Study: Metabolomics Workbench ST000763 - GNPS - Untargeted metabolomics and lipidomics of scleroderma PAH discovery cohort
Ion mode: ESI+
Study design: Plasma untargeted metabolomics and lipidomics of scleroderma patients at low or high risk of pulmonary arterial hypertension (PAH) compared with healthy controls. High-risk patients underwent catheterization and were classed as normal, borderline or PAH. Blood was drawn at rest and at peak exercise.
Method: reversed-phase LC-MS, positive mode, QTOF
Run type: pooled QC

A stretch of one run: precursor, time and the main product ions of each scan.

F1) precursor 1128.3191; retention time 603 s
```text
1128.310	999
1124.675	7
1111.289	41
1111.261	12
503.106	43
429.088	101
415.037	12
369.126	22
355.071	102
341.016	18
295.101	21
281.050	46
221.083	34
207.034	17
```

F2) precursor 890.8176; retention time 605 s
```text
890.810	999
873.746	43
617.512	11
605.550	12
603.534	46
579.530	30
577.517	201
575.505	39
88.114	197
```

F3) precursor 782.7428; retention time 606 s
```text
565.519	187
551.505	96
537.487	717
523.473	671
509.456	999
495.441	207
481.428	96
184.073	84
```

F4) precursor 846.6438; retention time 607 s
```text
829.729	264
811.718	53
603.535	50
601.519	690
577.518	89
575.502	792
573.487	906
551.505	119
549.487	999
547.472	670
263.238	55
```

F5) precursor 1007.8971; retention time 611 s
```text
877.750	99
601.536	73
601.519	343
600.496	82
599.506	466
153.115	42
153.107	65
127.120	63
127.091	76
103.086	68
102.128	999
88.115	133
60.083	43
```

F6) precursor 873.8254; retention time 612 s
```text
856.746	764
838.737	147
602.522	264
601.518	114
600.505	999
599.503	586
578.521	816
577.518	512
576.505	919
575.502	588
574.490	630
573.487	373
313.273	67
261.221	95
```

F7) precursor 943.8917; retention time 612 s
```text
877.711	41
632.577	48
100.113	98
89.117	90
88.114	999
```

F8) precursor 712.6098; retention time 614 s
```text
712.605	522
695.563	42
369.353	999
367.335	205
```

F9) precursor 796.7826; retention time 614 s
```text
579.536	139
551.504	651
523.472	999
495.442	187
```

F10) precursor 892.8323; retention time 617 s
```text
892.828	999
857.701	8
827.657	22
605.553	9
579.526	12
577.529	14
575.489	13
88.113	187
```

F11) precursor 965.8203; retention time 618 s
```text
965.834	999
962.727	22
930.852	21
929.697	50
905.648	28
880.743	329
623.485	17
492.421	21
134.071	19
59.063	50
```

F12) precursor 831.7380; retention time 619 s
```text
831.739	999
813.735	95
603.532	21
577.520	144
577.503	70
575.508	479
551.499	310
549.492	162
313.273	44
184.076	51
```

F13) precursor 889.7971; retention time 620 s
```text
889.792	999
874.790	32
874.757	23
871.872	66
871.833	33
857.746	38
633.647	40
603.532	81
601.517	159
590.516	23
589.502	29
577.515	167
575.499	139
59.062	31
```

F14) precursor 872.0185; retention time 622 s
```text
854.870	160
854.837	356
854.765	267
854.735	391
598.489	565
592.611	178
588.588	177
577.539	175
576.503	877
575.523	219
574.484	999
573.482	583
572.572	640
262.252	256
```

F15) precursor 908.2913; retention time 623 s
```text
908.292	999
879.737	75
627.520	37
625.503	43
624.511	33
610.864	55
609.858	65
608.862	94
607.858	105
606.845	120
605.846	148
604.829	165
603.833	111
88.113	56
```

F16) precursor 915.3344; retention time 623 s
```text
915.334	999
613.892	99
612.887	276
611.880	450
610.873	428
609.867	39
```

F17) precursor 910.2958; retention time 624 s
```text
910.303	999
900.807	91
883.781	126
627.530	175
609.864	126
608.860	131
607.857	189
606.847	182
605.841	92
605.540	78
603.535	247
601.520	214
599.504	187
577.520	116
```

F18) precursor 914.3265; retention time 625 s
```text
914.327	999
896.776	34
895.869	189
895.830	24
615.624	34
614.527	17
613.892	68
612.887	105
611.878	201
610.874	270
609.864	273
592.536	50
591.534	28
264.268	23
```

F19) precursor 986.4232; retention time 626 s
```text
986.416	999
103.130	31
102.130	253
88.112	153
74.102	14
```

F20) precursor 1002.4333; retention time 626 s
```text
1002.440	999
985.809	242
943.752	208
729.570	61
703.574	210
681.568	53
675.539	53
655.568	52
654.552	52
653.547	145
627.522	108
601.528	150
103.129	34
102.128	205
```

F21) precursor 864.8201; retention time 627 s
```text
605.541	314
604.537	244
591.528	913
590.523	679
589.518	179
579.526	377
578.522	386
577.512	611
576.508	469
567.525	527
566.524	503
565.514	999
564.508	666
563.501	341
```

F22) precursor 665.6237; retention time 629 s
```text
665.618	153
370.354	999
369.351	752
368.339	204
367.341	136
```

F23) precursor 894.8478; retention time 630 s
```text
894.844	999
859.726	14
834.763	12
829.684	10
623.504	7
579.539	9
578.513	31
577.520	16
552.510	20
551.510	14
88.113	171
```

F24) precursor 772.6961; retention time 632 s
```text
772.702	999
344.188	387
343.182	338
184.073	447
149.135	95
119.082	57
100.114	367
83.085	95
```

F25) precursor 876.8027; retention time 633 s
```text
876.798	626
859.774	143
605.543	93
603.531	846
579.529	334
577.516	999
575.501	368
265.252	66
```

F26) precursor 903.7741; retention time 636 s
```text
886.794	184
630.553	73
606.552	545
605.549	299
604.536	999
603.533	635
602.521	610
601.518	344
```

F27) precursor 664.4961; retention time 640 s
```text
647.534	42
629.533	62
608.396	153
607.412	61
551.328	78
496.274	129
369.353	999
367.332	63
257.223	53
147.114	80
116.142	45
```

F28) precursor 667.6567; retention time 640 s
```text
370.355	999
369.351	722
```

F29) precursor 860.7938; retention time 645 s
```text
860.783	999
857.767	102
843.768	43
601.522	94
589.552	58
587.540	372
575.492	111
565.556	139
563.546	183
563.525	111
563.492	33
561.529	114
561.510	79
537.517	35
```

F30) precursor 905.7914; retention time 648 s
```text
888.813	47
632.567	110
608.568	253
607.567	150
606.553	999
605.550	533
604.538	933
603.535	475
576.508	54
```

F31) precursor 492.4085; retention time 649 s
```text
475.307	68
475.283	58
419.238	99
411.089	67
363.170	104
307.119	56
102.129	999
```

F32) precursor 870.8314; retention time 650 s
```text
870.827	999
583.545	243
582.543	373
581.539	289
580.535	131
579.534	46
```

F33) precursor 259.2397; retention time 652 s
```text
259.239	999
218.067	81
217.149	73
203.177	133
199.133	46
199.055	163
199.034	93
161.136	160
158.013	918
145.094	79
121.096	72
98.977	620
97.999	114
95.095	48
```

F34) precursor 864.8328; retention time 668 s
```text
864.824	999
847.814	130
806.563	37
619.592	33
605.547	71
593.581	56
591.572	649
591.523	86
579.544	34
577.517	181
565.553	645
563.547	162
551.520	27
```

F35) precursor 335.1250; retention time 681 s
```text
335.124	999
317.003	20
316.857	141
275.157	38
275.019	37
274.963	47
274.932	19
256.966	36
252.199	54
247.025	18
238.983	35
215.039	58
214.946	25
88.115	84
```

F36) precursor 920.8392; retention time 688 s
```text
920.839	934
647.574	201
623.575	999
369.351	66
```

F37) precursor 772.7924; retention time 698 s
```text
772.790	999
755.764	742
643.634	31
571.616	33
492.558	38
475.524	359
298.274	39
279.229	46
184.074	75
111.117	31
```

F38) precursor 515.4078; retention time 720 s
```text
455.221	999
437.210	419
329.215	548
161.025	50
143.015	364
115.021	51
88.112	72
```

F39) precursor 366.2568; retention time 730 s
```text
279.094	999
201.046	104
88.114	635
```

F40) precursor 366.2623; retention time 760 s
```text
366.260	175
279.094	999
223.107	41
201.046	118
88.113	660
```

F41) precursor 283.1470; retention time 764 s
```text
227.087	267
223.109	111
223.085	148
223.050	320
196.142	162
181.982	145
171.023	275
163.026	500
162.990	537
114.962	999
104.994	114
102.969	627
88.113	108
80.948	122
```

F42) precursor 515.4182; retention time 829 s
```text
515.413	999
455.224	572
437.213	237
414.269	64
413.264	38
329.215	338
161.025	36
143.016	326
125.106	28
115.024	59
88.114	68
55.021	33
```

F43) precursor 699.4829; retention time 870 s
```text
601.517	999
579.535	764
```

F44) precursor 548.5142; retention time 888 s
```text
531.475	149
475.415	999
419.353	894
205.123	44
167.071	194
163.112	61
149.060	414
107.050	179
```

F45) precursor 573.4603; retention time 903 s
```text
573.467	999
513.199	60
453.185	44
59.063	231
```

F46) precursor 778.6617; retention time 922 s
```text
778.658	999
761.631	94
743.621	822
725.612	91
713.577	36
473.330	257
461.293	63
221.048	156
116.144	60
```

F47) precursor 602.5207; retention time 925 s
```text
602.516	999
525.226	33
88.113	541
```

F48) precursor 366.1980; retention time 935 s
```text
366.200	313
279.094	999
201.047	104
88.113	465
```

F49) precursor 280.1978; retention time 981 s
```text
280.202	608
238.155	240
220.095	177
220.057	159
202.049	338
201.045	186
160.036	439
160.002	349
159.033	474
158.996	320
150.026	503
149.024	471
99.979	250
98.976	999
```

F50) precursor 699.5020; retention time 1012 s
```text
699.493	999
601.516	256
579.533	191
```

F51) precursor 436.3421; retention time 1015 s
```text
436.342	999
419.311	100
391.285	557
376.012	60
353.179	37
279.164	63
271.977	93
263.053	32
167.032	74
149.023	593
88.114	80
71.089	28
```

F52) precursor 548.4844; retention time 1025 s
```text
531.479	155
489.247	70
475.414	999
419.351	842
205.121	43
167.070	210
163.112	62
149.059	411
107.050	201
```

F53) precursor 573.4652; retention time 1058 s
```text
573.467	999
513.213	32
455.219	12
453.182	27
59.063	239
```

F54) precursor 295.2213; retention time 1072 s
```text
278.187	693
253.169	954
235.176	425
235.141	425
234.897	849
212.140	605
212.106	470
211.117	536
201.045	949
199.033	651
162.099	999
152.049	683
127.087	572
84.083	466
```

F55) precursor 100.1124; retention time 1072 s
```text
100.114	999
83.088	742
55.058	994
```

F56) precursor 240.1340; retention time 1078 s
```text
240.135	999
223.131	33
198.125	110
198.089	84
195.125	125
180.981	110
177.051	84
171.097	29
157.976	47
149.024	68
138.966	48
138.079	57
127.088	458
85.041	198
```

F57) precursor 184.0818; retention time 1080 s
```text
143.054	145
143.023	145
142.976	48
125.110	181
124.026	225
101.949	122
101.108	508
101.009	386
83.000	999
```

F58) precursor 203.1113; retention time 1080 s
```text
203.115	213
143.056	835
143.020	231
143.011	45
102.954	57
101.951	57
101.011	920
84.001	69
83.000	999
```

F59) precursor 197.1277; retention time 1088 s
```text
197.126	999
179.119	72
155.984	277
155.974	101
155.082	753
154.906	100
152.931	199
141.090	64
136.925	251
114.952	86
113.948	100
113.056	86
113.034	885
56.970	101
```

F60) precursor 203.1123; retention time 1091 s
```text
203.111	364
185.081	55
162.003	51
161.971	68
151.074	58
143.055	764
143.018	258
142.930	40
111.007	57
102.969	68
101.951	48
101.009	791
82.999	999
```

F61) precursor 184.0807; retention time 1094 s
```text
184.082	331
143.055	429
143.017	94
142.976	86
124.024	570
111.006	51
101.111	318
101.009	363
84.081	163
82.999	999
```

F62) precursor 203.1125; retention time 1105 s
```text
203.111	283
186.074	59
173.109	68
162.008	194
143.056	781
143.016	283
125.967	49
125.021	61
111.006	80
102.973	77
101.009	659
100.978	55
84.004	120
82.999	999
```

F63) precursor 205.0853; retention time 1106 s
```text
205.089	342
186.992	305
170.088	166
169.979	166
160.951	485
160.084	161
145.053	921
145.018	461
118.085	519
103.971	162
103.006	518
102.966	226
85.003	250
84.995	999
```

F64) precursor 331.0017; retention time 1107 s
```text
331.003	981
314.145	506
270.910	252
270.862	174
254.997	186
253.000	639
205.085	151
176.991	499
174.993	350
150.025	194
149.024	387
98.985	999
92.058	162
91.055	232
```

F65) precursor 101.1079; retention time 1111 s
```text
101.110	999
84.091	79
83.004	26
60.047	60
59.063	415
56.060	109
55.058	66
```

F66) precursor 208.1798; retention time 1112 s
```text
208.179	999
173.103	71
166.135	415
166.098	173
149.055	360
124.088	712
107.056	111
106.965	55
84.084	49
59.065	41
59.054	103
58.069	61
```

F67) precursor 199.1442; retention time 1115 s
```text
199.144	571
181.127	79
180.982	196
158.011	397
157.975	999
157.098	181
140.000	125
116.949	195
113.984	72
98.976	848
98.962	196
97.991	82
97.045	77
57.937	88
```

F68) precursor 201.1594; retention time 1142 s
```text
201.160	819
160.036	143
159.998	57
159.970	438
159.114	55
159.034	57
141.005	165
140.002	124
118.943	78
100.958	115
99.979	371
98.976	999
59.932	54
54.988	81
```

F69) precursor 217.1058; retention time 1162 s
```text
217.105	818
173.082	70
158.012	440
157.017	275
155.073	53
98.976	999
54.990	58
```
